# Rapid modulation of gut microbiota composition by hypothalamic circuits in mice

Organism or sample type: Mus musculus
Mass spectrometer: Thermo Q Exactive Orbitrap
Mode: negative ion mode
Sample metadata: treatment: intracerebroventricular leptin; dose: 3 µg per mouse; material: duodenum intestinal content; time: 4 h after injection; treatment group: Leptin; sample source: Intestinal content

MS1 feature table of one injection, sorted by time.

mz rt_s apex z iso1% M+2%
181.9481 1193 5.8e4 - - -
130.9935 1193 3.9e4 - - -
87.0094 1196 4.0e5 - - -
210.8679 1196 6.5e4 - - -
157.8844 1196 6.4e4 - - -
159.0674 1196 5.0e4 - - -
209.9495 1196 4.8e4 - - -
238.9321 1196 4.0e4 - - -
155.0473 1196 3.6e4 - - -
134.0189 1196 3.4e4 - - -
161.8768 1199 3.8e5 - - -
182.9977 1199 9.9e4 - - -
188.8955 1199 7.3e4 - - -
185.0938 1199 5.5e4 - - -
170.9453 1199 5.4e4 - - -
159.9874 1199 5.1e4 - - -
112.9886 1199 4.9e4 - - -
178.9213 1199 4.9e4 - - -
142.9828 1199 4.1e4 - - -
185.8665 1203 4.8e5 - - -
90.9817 1203 4.1e5 - - -
257.8191 1203 2.1e5 - - -
255.8221 1203 2.0e5 - - -
197.8086 1203 1.6e5 - - -
195.8115 1203 1.4e5 - - -
231.9437 1203 1.2e5 - - -
194.0829 1203 5.2e4 - - -
173.0940 1203 4.9e4 - - -
316.9214 1203 4.1e4 - - -
135.9221 1203 4.0e4 - - -
185.0574 1203 3.9e4 - - -
156.0676 1203 3.3e4 - - -
403.3067 1206 7.1e4 - - -
181.0727 1206 6.5e4 - - -
187.8530 1206 6.2e4 - - -
88.0045 1206 5.7e4 - - -
88.9886 1206 5.5e4 - - -
136.9110 1206 4.7e4 - - -
153.0316 1206 3.5e4 - - -
130.0633 1206 3.2e4 - - -
235.9264 1206 2.9e4 - - -
187.0984 1209 6.4e4 - - -
82.9466 1209 5.7e4 - - -
204.9249 1209 5.6e4 - - -
131.0474 1209 5.1e4 - - -
191.8629 1209 4.2e4 - - -
187.8734 1209 3.8e4 - - -
165.8376 1209 3.8e4 - - -
124.8923 1209 3.7e4 - - -
215.8808 1212 7.9e4 - - -
84.9434 1212 4.9e4 - - -
243.0623 1212 3.8e4 - - -
174.0417 1212 3.3e4 - - -
213.8838 1216 1.7e5 - - -
240.9024 1216 7.6e4 - - -
145.9428 1216 2.7e4 - - -
91.0278 1219 4.1e5 - - -
189.9324 1219 1.9e5 - - -
186.8648 1219 1.3e5 - - -
199.8056 1219 1.0e5 - - -
181.0377 1219 6.6e4 - - -
182.8975 1219 4.0e4 - - -
206.9222 1222 4.4e4 - - -
259.9333 1225 1.4e5 - - -
235.9726 1225 6.4e4 - - -
236.9536 1225 3.7e4 - - -
191.9471 1229 3.6e5 - - -
242.9435 1229 3.2e5 - - -
146.9624 1229 1.8e5 - - -
208.9363 1229 1.8e5 - - -
304.9139 1229 1.4e5 - - -
218.9828 1229 1.4e5 - - -
94.9726 1229 9.8e4 - - -
178.9499 1229 8.2e4 - - -
166.9254 1229 7.5e4 - - -
286.9695 1229 7.4e4 - - -
372.9017 1229 7.2e4 - - -
320.8864 1229 6.8e4 - - -
321.9043 1229 6.3e4 - - -
327.9211 1229 5.7e4 - - -
138.8614 1229 3.6e4 - - -
310.9311 1232 1.1e5 - - -
225.9270 1235 2.0e5 - - -
181.9184 1235 1.0e5 - - -
303.9596 1235 5.2e4 - - -
389.8922 1235 4.2e4 - - -
348.9402 1235 3.3e4 - - -
102.0206 1238 2.4e5 - - -
142.0520 1238 2.0e5 - - -
90.9966 1238 2.0e5 - - -
165.0426 1238 1.3e5 - - -
172.8687 1238 1.1e5 - - -
125.0257 1238 1.1e5 - - -
276.9237 1238 5.8e4 - - -
300.9018 1238 3.8e4 - - -
254.0155 1241 2.5e5 - - -
164.9283 1241 1.7e5 - - -
232.9149 1241 5.5e4 - - -
197.0229 1241 4.7e4 - - -
172.0988 1241 2.7e4 - - -
90.9824 1245 2.9e5 - - -
114.0208 1245 3.6e4 - - -
118.9053 1248 5.9e4 - - -
173.0576 1248 4.5e4 - - -
91.0283 1251 3.9e5 - - -
91.0274 1257 3.9e5 - - -
156.0677 1257 4.9e4 - - -
142.9829 1261 5.1e4 - - -
235.9264 1261 3.8e4 - - -
172.9423 1261 3.4e4 - - -
182.9972 1264 1.0e5 - - -
88.9886 1264 4.7e4 - - -
228.0648 1267 5.8e4 - - -
135.9722 1267 4.3e4 - - -
91.0164 1270 1.8e5 - - -
162.9835 1270 6.2e4 - - -
295.2280 1270 4.0e4 - - -
91.0275 1273 4.8e5 - - -
68.9958 1273 3.9e5 - - -
255.8220 1277 2.1e5 - - -
197.8085 1277 1.7e5 - - -
195.0517 1277 1.3e5 - - -
195.8116 1277 1.2e5 - - -
199.8057 1277 9.2e4 - - -
113.0257 1277 7.1e4 - - -
146.0294 1277 6.8e4 - - -
173.0940 1277 4.9e4 - - -
243.0624 1277 3.8e4 - - -
166.9254 1277 3.5e4 - - -
227.0776 1277 3.4e4 - - -
160.0625 1277 2.5e4 - - -
131.0475 1280 4.7e4 - - -
327.0948 1280 4.3e4 - - -
125.8741 1280 3.3e4 - - -
90.9802 1283 3.1e5 - - -
141.0319 1283 4.7e4 - - -
316.9211 1283 3.7e4 - - -
238.9319 1283 3.2e4 - - -
311.2227 1283 3.2e4 - - -
213.9174 1283 2.9e4 - - -
90.9813 1286 4.1e5 - - -
91.0179 1286 1.0e5 - - -
115.0413 1286 8.0e4 - - -
91.9912 1286 6.8e4 - - -
141.0206 1286 3.7e4 - - -
239.9039 1286 3.7e4 - - -
450.2859 1286 3.2e4 - - -
163.9300 1286 2.8e4 - - -
255.2328 1290 3.8e4 - - -
182.9973 1293 8.9e4 - - -
92.9287 1293 8.5e4 - - -
183.8492 1293 7.2e4 - - -
181.9481 1293 6.6e4 - - -
84.9437 1293 4.9e4 - - -
115.0161 1293 4.8e4 - - -
265.8770 1293 4.0e4 - - -
128.9609 1296 3.6e5 - - -
68.9958 1296 3.5e5 - - -
170.8343 1296 1.9e5 - - -
135.9221 1296 6.3e4 - - -
159.0675 1296 4.6e4 - - -
182.8975 1296 3.8e4 - - -
157.0377 1296 3.7e4 - - -
196.9476 1296 3.2e4 - - -
151.0413 1296 2.8e4 - - -
187.9425 1296 2.4e4 - - -
90.9932 1299 1.1e5 - - -
116.9085 1299 5.0e4 - - -
343.8940 1299 4.8e4 - - -
144.9246 1299 4.3e4 - - -
199.8505 1299 3.9e4 - - -
142.9829 1299 3.9e4 - - -
61.9896 1299 3.8e4 - - -
255.9218 1299 3.1e4 - - -
195.8559 1303 7.3e4 - - -
289.9018 1303 5.2e4 - - -
151.0623 1303 4.5e4 - - -
168.8372 1306 1.1e5 - - -
172.8312 1306 1.0e5 - - -
98.0256 1306 6.0e4 - - -
88.9886 1306 5.8e4 - - -
178.9213 1306 4.2e4 - - -
172.9423 1306 4.0e4 - - -
73.9707 1306 3.2e4 - - -
197.8529 1309 9.3e4 - - -
181.9386 1309 7.0e4 - - -
91.0235 1309 6.9e4 - - -
400.2790 1309 5.1e4 - - -
175.0258 1309 4.3e4 - - -
159.9874 1309 3.8e4 - - -
82.9466 1312 5.4e4 - - -
91.0973 1312 3.7e4 - - -
174.8296 1312 3.4e4 - - -
90.9801 1319 2.5e5 - - -
228.9991 1319 1.9e5 - - -
240.9024 1319 4.3e4 - - -
216.8849 1319 4.2e4 - - -
187.0985 1319 3.4e4 - - -
265.9504 1322 5.7e4 - - -
238.9320 1322 5.2e4 - - -
141.0319 1322 3.2e4 - - -
182.9978 1325 9.8e4 - - -
453.2860 1325 7.7e4 - - -
289.0676 1325 7.5e4 - - -
137.0467 1325 5.5e4 - - -
165.8376 1325 5.1e4 - - -
139.8738 1325 3.2e4 - - -
68.9958 1328 4.2e5 - - -
209.9197 1328 4.2e4 - - -
160.8362 1328 3.0e4 - - -
182.9792 1331 5.9e4 - - -
114.0208 1331 3.6e4 - - -
401.2909 1331 3.2e4 - - -
159.0674 1331 3.0e4 - - -
91.0277 1335 4.4e5 - - -
92.9754 1335 2.0e5 - - -
90.9800 1335 1.9e5 - - -
248.9218 1335 7.9e4 - - -
91.0145 1338 1.4e5 - - -
451.2706 1338 2.7e4 - - -
90.9933 1341 1.7e5 - - -
191.8627 1341 4.2e4 - - -
151.0623 1341 4.2e4 - - -
234.9547 1341 3.3e4 - - -
130.9935 1341 3.1e4 - - -
188.9339 1344 7.2e4 - - -
313.0984 1344 7.0e4 - - -
131.0726 1348 8.5e4 - - -
132.0679 1348 7.5e4 - - -
128.8793 1348 5.7e4 - - -
173.9663 1348 4.3e4 - - -
217.8780 1348 3.9e4 - - -
90.9753 1348 3.8e4 - - -
240.9111 1351 9.8e4 - - -
187.8719 1351 7.0e4 - - -
146.9732 1351 7.0e4 - - -
316.9213 1351 5.7e4 - - -
192.0344 1351 4.6e4 - - -
188.8586 1351 3.7e4 - - -
197.8085 1354 2.9e5 - - -
195.8116 1354 2.1e5 - - -
199.8056 1354 1.8e5 - - -
258.9155 1354 1.6e5 - - -
199.8875 1354 8.8e4 - - -
132.0314 1354 6.0e4 - - -
187.0984 1354 5.1e4 - - -
214.8751 1354 5.0e4 - - -
159.9874 1354 3.3e4 - - -
214.8917 1354 3.1e4 - - -
160.0626 1354 2.9e4 - - -
326.9035 1357 8.0e4 - - -
182.9807 1360 8.8e4 - - -
113.0257 1360 7.9e4 - - -
467.3015 1360 3.9e4 - - -
213.9172 1360 3.8e4 - - -
115.0162 1364 4.6e4 - - -
235.9264 1364 4.2e4 - - -
269.0877 1364 3.3e4 - - -
282.9405 1364 3.0e4 - - -
90.9986 1367 3.0e5 - - -
158.0581 1367 1.5e5 - - -
182.9975 1367 9.1e4 - - -
170.8850 1367 6.3e4 - - -
136.9110 1367 5.7e4 - - -
160.0414 1367 4.3e4 - - -
325.2383 1367 3.0e4 - - -
90.9800 1370 2.4e5 - - -
188.9500 1370 9.1e4 - - -
181.0727 1370 5.8e4 - - -
213.8839 1370 5.3e4 - - -
114.9910 1370 5.3e4 - - -
143.0362 1370 4.9e4 - - -
145.8633 1370 3.2e4 - - -
174.0029 1373 2.8e5 - - -
146.9398 1373 2.6e5 - - -
187.8733 1373 5.9e4 - - -
114.0209 1373 3.0e4 - - -
190.9293 1376 7.2e5 - - -
182.9816 1376 8.1e4 - - -
248.8871 1376 6.4e4 - - -
96.0099 1376 5.6e4 - - -
185.8460 1376 5.4e4 - - -
216.8847 1376 4.3e4 - - -
295.2276 1376 4.2e4 - - -
302.9419 1376 3.8e4 - - -
248.9604 1380 1.1e5 - - -
155.0473 1380 5.4e4 - - -
214.9541 1380 4.7e4 - - -
208.0548 1380 4.7e4 - - -
182.8975 1380 4.6e4 - - -
255.9219 1380 4.3e4 - - -
316.8746 1380 3.9e4 - - -
185.0575 1380 3.8e4 - - -
243.0624 1380 3.7e4 - - -
90.9812 1383 4.5e5 - - -
180.9739 1383 2.1e5 - - -
104.9550 1383 8.5e4 - - -
210.8679 1383 7.1e4 - - -
135.9221 1383 4.6e4 - - -
151.0623 1383 4.6e4 - - -
194.0829 1383 4.6e4 - - -
153.9011 1383 3.1e4 - - -
169.0629 1383 2.4e4 - - -
192.0674 1386 4.7e4 - - -
227.0776 1386 4.3e4 - - -
172.9421 1386 3.9e4 - - -
173.0941 1386 3.5e4 - - -
289.9019 1386 3.5e4 - - -
394.8914 1386 2.7e4 - - -
91.0270 1389 4.1e5 - - -
197.8086 1389 1.6e5 - - -
206.9223 1389 3.4e4 - - -
210.9322 1392 4.4e4 - - -
83.0256 1396 1.5e5 - - -
231.9438 1396 1.4e5 - - -
148.0449 1396 9.2e4 - - -
94.9259 1396 4.8e4 - - -
316.9481 1396 4.6e4 - - -
401.2910 1396 4.5e4 - - -
228.0646 1396 3.5e4 - - -
228.9991 1399 2.0e5 - - -
91.0277 1402 4.3e5 - - -
90.9854 1402 6.5e4 - - -
185.0938 1402 5.5e4 - - -
187.9351 1402 3.7e4 - - -
62.9853 1405 4.2e4 - - -
164.9581 1405 4.2e4 - - -
179.9036 1405 3.1e4 - - -
82.9466 1408 5.1e4 - - -
88.9886 1408 4.2e4 - - -
155.8754 1408 4.1e4 - - -
73.9707 1408 3.1e4 - - -
177.0413 1412 4.6e4 - - -
130.9934 1412 4.0e4 - - -
238.9319 1412 3.9e4 - - -
142.9973 1412 3.2e4 - - -
159.0675 1418 2.8e4 - - -
90.9810 1421 4.1e5 - - -
146.9245 1421 1.7e5 - - -
125.0256 1425 1.3e5 - - -
171.0786 1425 5.4e4 - - -
226.9096 1428 1.6e5 - - -
260.9159 1428 1.2e5 - - -
148.9198 1428 6.6e4 - - -
114.9911 1428 4.1e4 - - -
128.8792 1428 3.3e4 - - -
153.9011 1428 2.8e4 - - -
245.8948 1431 7.0e5 - - -
192.9295 1431 5.0e5 - - -
194.9249 1431 2.2e5 - - -
247.8924 1431 9.3e4 - - -
228.9050 1431 7.2e4 - - -
277.9063 1431 6.5e4 - - -
262.9113 1431 5.9e4 - - -
328.9037 1431 5.1e4 - - -
169.0628 1431 2.7e4 - - -
211.9142 1434 1.2e5 - - -
136.8958 1434 9.1e4 - - -
144.0677 1434 6.5e4 - - -
243.0625 1434 4.2e4 - - -
258.9369 1434 3.7e4 - - -
105.0205 1437 6.0e5 - - -
116.0367 1437 2.0e5 - - -
245.9025 1437 3.4e4 - - -
142.9828 1437 3.2e4 - - -
115.0161 1440 5.8e4 - - -
279.9019 1440 3.4e4 - - -
182.9972 1444 1.0e5 - - -
190.9504 1444 5.9e4 - - -
163.9146 1444 4.2e4 - - -
156.0677 1444 3.7e4 - - -
182.9203 1444 3.2e4 - - -
90.9936 1447 1.5e5 - - -
209.9196 1447 1.4e5 - - -
98.0256 1447 5.3e4 - - -
226.0653 1447 4.6e4 - - -
193.8547 1447 3.9e4 - - -
167.0471 1447 2.8e4 - - -
174.0029 1450 2.6e5 - - -
194.0829 1450 5.0e4 - - -
68.9939 1450 4.4e4 - - -
294.8966 1450 3.3e4 - - -
236.9545 1453 4.9e4 - - -
148.9400 1453 4.4e4 - - -
155.0474 1453 4.3e4 - - -
116.9085 1453 4.3e4 - - -
400.2789 1453 4.1e4 - - -
136.0357 1457 6.6e4 - - -
265.8769 1457 4.2e4 - - -
304.2361 1457 3.1e4 - - -
91.0277 1460 4.0e5 - - -
182.9804 1460 8.0e4 - - -
117.0571 1460 7.4e4 - - -
343.8935 1460 3.8e4 - - -
170.9453 1463 5.8e4 - - -
467.3019 1463 4.3e4 - - -
142.9973 1463 4.1e4 - - -
173.9664 1463 2.8e4 - - -
780.5065 1466 3.9e4 - - -
270.9349 1466 3.8e4 - - -
